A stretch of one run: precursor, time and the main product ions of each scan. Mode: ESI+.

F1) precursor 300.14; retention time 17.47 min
(90.0032 16);
(168.1445 15);
(179.1613 16);
(237.1910 17);
(240.1397 22);
(241.0659 46);
(242.2476 25);
(276.8747 11);
(282.3307 42);
(283.2928 100)

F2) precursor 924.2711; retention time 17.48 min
(149.0450 11);
(223.0639 12);
(225.0434 12);
(266.9995 14);
(281.0517 29);
(285.0102 31);
(299.0622 18);
(341.0181 44);
(355.0705 100);
(359.0293 31)

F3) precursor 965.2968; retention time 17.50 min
(290.2408 24);
(880.1455 35);
(880.9351 32);
(903.0156 43);
(907.3717 20);
(921.5198 28);
(929.2715 28);
(930.5662 43);
(946.2725 30);
(947.5059 100)

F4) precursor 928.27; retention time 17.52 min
(355.1504 17);
(356.1982 17);
(357.1660 31);
(429.1216 28);
(430.1257 30);
(431.1072 52);
(432.0967 24);
(447.1598 17);
(892.1350 18);
(893.2399 100)

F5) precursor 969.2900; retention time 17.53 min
(325.1056 56);
(524.1302 53);
(758.6060 43);
(801.6652 61);
(833.6360 56);
(842.3192 95);
(843.1777 50);
(869.0491 100);
(884.0986 79);
(906.5924 45)

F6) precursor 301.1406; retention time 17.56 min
(240.2044 100);
(245.0668 5);
(282.2603 6);
(283.1353 8)

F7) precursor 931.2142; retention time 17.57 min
(846.0075 45);
(894.9961 47);
(896.0859 100)

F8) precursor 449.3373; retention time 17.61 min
(164.9229 21);
(173.9750 21);
(177.1615 21);
(278.0434 22);
(281.7106 21);
(283.8725 22);
(315.0031 25);
(328.8342 100);
(401.8422 25);
(402.3293 21)

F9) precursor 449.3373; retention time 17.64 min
(289.1450 8);
(363.8741 7);
(389.2612 24);
(407.1978 8);
(413.3216 14);
(421.2949 8);
(431.2374 100);
(432.3548 23);
(433.1084 18);
(440.3531 17)

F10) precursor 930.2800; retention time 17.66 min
(195.8458 57);
(666.6957 60);
(803.1920 61);
(833.8840 57);
(911.6351 100);
(912.6594 70)

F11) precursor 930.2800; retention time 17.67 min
(357.1871 31);
(359.0425 26);
(431.1274 65);
(432.2238 32);
(433.1396 30);
(845.3803 48);
(894.3190 47);
(895.2741 100);
(911.7223 52);
(912.7974 65)

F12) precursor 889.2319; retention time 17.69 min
(589.9532 34);
(784.8294 32);
(804.2691 100);
(826.2119 23);
(828.9110 55);
(829.5706 27);
(831.3617 20);
(862.8766 20);
(870.6629 96);
(871.6675 90)

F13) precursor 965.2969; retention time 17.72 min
(673.5500 26);
(724.6555 17);
(880.3811 52);
(881.1484 18);
(903.9800 28);
(907.1473 21);
(929.8765 15);
(947.0339 26);
(947.7919 100);
(948.7504 28)

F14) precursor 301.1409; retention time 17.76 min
(240.2075 100);
(241.1470 5);
(282.2490 5)

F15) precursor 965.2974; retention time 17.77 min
(881.8428 100);
(882.8420 31);
(903.7935 28);
(906.9741 22);
(908.8767 37);
(936.4969 23);
(949.1533 80);
(949.8270 68);
(950.7475 38);
(958.4310 24)

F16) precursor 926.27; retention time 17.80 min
(341.0374 15);
(355.0668 31);
(356.1018 19);
(357.1078 21);
(429.1441 51);
(430.0567 36);
(431.1233 52);
(841.0474 18);
(889.8433 18);
(891.0435 100)

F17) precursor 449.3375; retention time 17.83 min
(364.1643 13);
(386.1397 8);
(389.1833 15);
(389.9970 17);
(391.2268 10);
(408.0605 10);
(413.2737 13);
(414.1580 7);
(431.3379 100);
(432.4947 19)

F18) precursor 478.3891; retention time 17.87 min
(357.1325 14);
(391.1559 20);
(393.0244 11);
(415.2298 12);
(418.1458 10);
(419.2148 28);
(420.5146 19);
(433.8257 11);
(460.3998 100);
(461.3640 46)

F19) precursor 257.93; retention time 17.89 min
(127.0219 16);
(184.1191 31);
(185.9311 14);
(197.8939 20);
(215.1810 17);
(221.0795 30);
(226.1323 20);
(236.2828 14);
(240.1119 64);
(241.1124 100)

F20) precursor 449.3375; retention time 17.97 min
(141.1231 12);
(324.7829 11);
(328.9574 10);
(389.2386 34);
(390.1310 11);
(405.4649 13);
(407.0148 15);
(413.3540 17);
(431.3747 100);
(432.3749 14)

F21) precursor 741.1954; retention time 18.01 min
(221.0232 10);
(429.1389 4);
(563.1030 11);
(637.0402 17);
(651.0687 5);
(655.9665 8);
(723.5342 11);
(724.4643 25);
(725.1324 100)

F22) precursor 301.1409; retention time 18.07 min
(240.1954 100);
(240.9130 5);
(245.0886 4);
(255.2935 5);
(283.2515 10)

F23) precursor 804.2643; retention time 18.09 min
(149.0449 18);
(223.0643 15);
(266.9990 15);
(281.0515 38);
(285.0098 32);
(299.0622 31);
(341.0179 46);
(355.0703 100);
(359.0287 35);
(429.0882 14)

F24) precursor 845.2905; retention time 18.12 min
(756.6011 32);
(757.4442 18);
(759.6426 56);
(760.5940 35);
(783.4626 30);
(785.5300 57);
(787.5335 28);
(802.9716 44);
(826.7001 58);
(827.5167 100)

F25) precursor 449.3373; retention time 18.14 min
(290.0172 10);
(363.9146 14);
(389.2179 33);
(390.0384 11);
(391.3338 10);
(431.3096 100);
(432.4070 17);
(433.1579 23);
(440.1795 34);
(440.8349 15)

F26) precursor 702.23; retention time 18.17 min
(223.0639 26);
(281.0516 26);
(283.0484 24);
(285.0097 26);
(299.0614 21);
(341.0173 19);
(343.0155 25);
(355.0702 80);
(356.0708 53);
(357.0680 100)

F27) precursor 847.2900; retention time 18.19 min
(309.2347 17);
(623.1233 17);
(758.8367 17);
(762.0648 100);
(763.0829 16);
(787.4453 25);
(803.3104 19);
(811.2458 17);
(828.8514 20);
(829.6339 21)

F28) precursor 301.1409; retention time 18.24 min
(240.1827 100);
(241.1496 4);
(245.1352 8);
(283.1672 12);
(284.1273 4)

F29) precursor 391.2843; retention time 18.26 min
(71.0733 18);
(113.0593 34);
(114.0541 15);
(148.9503 100);
(149.9459 42);
(166.9518 22);
(167.9540 12);
(262.0969 11);
(279.1612 46);
(280.1612 79)

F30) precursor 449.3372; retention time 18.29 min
(137.1117 17);
(290.9470 17);
(361.2584 18);
(363.9584 17);
(389.2023 31);
(391.2952 16);
(413.4142 27);
(431.2516 100);
(432.2114 31);
(440.4595 24)

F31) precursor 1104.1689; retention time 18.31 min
(892.0294 13);
(965.9371 87);
(981.9959 30);
(997.2704 19);
(998.0431 74);
(1019.9886 17);
(1040.0221 14);
(1053.4656 19);
(1054.1123 100);
(1070.0852 80)

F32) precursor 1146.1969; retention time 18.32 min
(781.8031 18);
(787.6320 24);
(893.6879 17);
(1011.4036 25);
(1049.4860 16);
(1062.0662 100);
(1072.9398 16);
(1086.9132 15);
(1129.6326 52);
(1137.5817 33)

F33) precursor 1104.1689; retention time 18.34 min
(890.9424 11);
(964.9042 55);
(981.1297 28);
(997.0842 47);
(1019.0865 35);
(1039.1172 11);
(1041.8953 9);
(1053.1401 63);
(1069.0515 100);
(1086.7961 11)

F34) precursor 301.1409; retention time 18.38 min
(240.1569 100);
(244.9756 13);
(283.0859 9)

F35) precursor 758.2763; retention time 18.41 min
(149.0449 13);
(184.0736 63);
(223.0636 18);
(281.0517 22);
(285.0099 24);
(299.0620 16);
(341.0181 54);
(355.0702 100);
(359.0291 42);
(429.0886 20)

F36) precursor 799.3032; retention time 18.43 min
(711.6292 39);
(713.9404 100);
(735.8226 38);
(738.3375 40);
(739.0707 32);
(739.8652 39);
(741.0535 40);
(780.8331 50);
(781.6456 87);
(782.4532 31)

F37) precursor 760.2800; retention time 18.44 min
(184.0735 100);
(285.0105 15);
(287.0071 9);
(341.0173 15);
(343.0166 21);
(355.0699 28);
(356.0707 17);
(357.0686 32);
(359.0281 16);
(361.0254 11)

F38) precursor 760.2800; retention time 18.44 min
(354.9750 14);
(357.0648 19);
(428.9888 45);
(429.9792 41);
(430.9957 100);
(445.1057 10);
(447.0118 21);
(653.1479 10);
(667.7811 11);
(668.9756 65)

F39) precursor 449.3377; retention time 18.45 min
(349.4040 13);
(363.9102 22);
(369.2128 13);
(385.6721 12);
(389.3357 28);
(403.3958 16);
(405.0827 11);
(413.4236 15);
(431.2831 100);
(432.5043 24)

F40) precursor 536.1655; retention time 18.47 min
(147.0662 13);
(149.0453 49);
(221.0851 15);
(281.0518 100);
(299.0625 71);
(326.9667 12);
(341.0186 16);
(344.9774 17);
(359.0294 12);
(415.0378 56)

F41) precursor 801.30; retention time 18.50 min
(715.9386 100);
(716.7755 53);
(737.9798 30);
(738.9400 22);
(741.6920 42);
(743.0967 35);
(765.5796 41);
(782.5984 66);
(783.6895 96);
(784.8806 22)

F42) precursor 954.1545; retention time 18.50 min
(149.0450 80);
(221.0842 27);
(400.9854 25);
(460.9515 35);
(534.9695 43);
(594.9372 47);
(654.9042 43);
(668.9570 28);
(728.9237 100);
(742.9736 35)

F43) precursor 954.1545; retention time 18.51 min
(683.0422 4);
(742.9655 4);
(817.1021 19);
(831.0192 46);
(847.0720 9);
(905.0237 100);
(919.0896 62);
(921.1749 17);
(935.5883 4);
(937.1553 13)

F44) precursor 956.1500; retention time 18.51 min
(147.0658 21);
(149.0450 78);
(400.9862 22);
(536.9663 23);
(596.9360 38);
(656.9051 45);
(670.9534 30);
(729.9276 23);
(730.9230 100);
(744.9747 34)

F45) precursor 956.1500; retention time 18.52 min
(818.9591 18);
(832.1595 7);
(832.9854 33);
(849.0303 6);
(870.7992 6);
(906.0460 6);
(907.0978 100);
(921.0266 62);
(923.1135 18);
(939.1580 9)

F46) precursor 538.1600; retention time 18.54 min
(149.0450 84);
(151.0418 23);
(281.0515 86);
(282.0521 39);
(283.0488 99);
(299.0619 58);
(300.0625 33);
(301.0594 77);
(346.9744 24);
(417.0356 100)

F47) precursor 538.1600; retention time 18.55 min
(281.0598 10);
(282.0980 5);
(283.1010 11);
(504.1973 5);
(505.0987 50);
(520.4875 12);
(521.1408 100)

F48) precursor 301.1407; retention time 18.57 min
(189.1132 4);
(225.1440 6);
(240.2054 100);
(255.1805 6);
(265.1273 4);
(282.9711 13)

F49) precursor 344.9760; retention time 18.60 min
(105.0051 25);
(183.0375 27);
(263.0077 41);
(285.3564 37);
(287.1871 46);
(298.9752 35);
(302.8555 41);
(327.2330 100);
(328.2929 29);
(329.0575 35)

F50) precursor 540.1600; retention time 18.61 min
(149.0450 67);
(151.0417 46);
(281.0517 28);
(282.0520 28);
(283.0486 100);
(284.0491 34);
(285.0459 39);
(301.0596 73);
(303.0567 29);
(419.0328 75)

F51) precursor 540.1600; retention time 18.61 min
(283.0316 11);
(285.0847 6);
(301.0412 4);
(507.0077 45);
(523.0421 100)

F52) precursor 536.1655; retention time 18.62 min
(147.0658 13);
(149.0451 49);
(221.0847 14);
(223.0640 12);
(281.0515 100);
(299.0621 72);
(341.0180 15);
(344.9770 18);
(359.0290 12);
(415.0374 55)

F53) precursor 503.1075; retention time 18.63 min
(147.0659 27);
(149.0452 100);
(221.0849 25);
(281.0517 83);
(299.0624 61);
(326.9666 28);
(341.0184 25);
(344.9772 38);
(359.0293 18);
(415.0376 56)

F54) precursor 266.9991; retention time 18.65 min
(98.9836 22);
(129.0733 33);
(145.1043 100);
(167.7900 22);
(170.1063 21);
(171.1063 20);
(224.8944 23);
(251.9237 21)

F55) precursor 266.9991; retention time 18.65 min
(123.0451 26);
(129.0634 9);
(168.8666 26);
(176.1591 9);
(193.0793 11);
(207.1524 26);
(211.0725 19);
(221.1832 15);
(231.2402 14);
(249.2116 100)

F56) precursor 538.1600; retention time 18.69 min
(149.0450 79);
(281.0514 83);
(282.0515 40);
(283.0485 100);
(299.0620 61);
(300.0624 31);
(301.0592 75);
(343.0157 24);
(346.9745 24);
(417.0352 91)

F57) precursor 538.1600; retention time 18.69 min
(281.0691 8);
(282.1190 4);
(283.0622 11);
(505.1151 41);
(520.0070 6);
(521.1179 100)

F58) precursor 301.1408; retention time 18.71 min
(240.2071 100);
(241.2751 8);
(245.0898 5)

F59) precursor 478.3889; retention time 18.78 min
(391.2073 23);
(392.9565 30);
(414.9427 21);
(418.3335 22);
(419.1533 24);
(420.2140 16);
(433.6824 11);
(460.3346 100);
(461.2200 70);
(472.4170 16)

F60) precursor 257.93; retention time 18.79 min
(126.0699 24);
(183.1488 33);
(184.1849 26);
(197.9657 34);
(199.1859 44);
(215.1902 62);
(229.1687 21);
(240.1933 81);
(241.0931 100);
(241.9151 27)

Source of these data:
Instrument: LTQ Velos ETD
Study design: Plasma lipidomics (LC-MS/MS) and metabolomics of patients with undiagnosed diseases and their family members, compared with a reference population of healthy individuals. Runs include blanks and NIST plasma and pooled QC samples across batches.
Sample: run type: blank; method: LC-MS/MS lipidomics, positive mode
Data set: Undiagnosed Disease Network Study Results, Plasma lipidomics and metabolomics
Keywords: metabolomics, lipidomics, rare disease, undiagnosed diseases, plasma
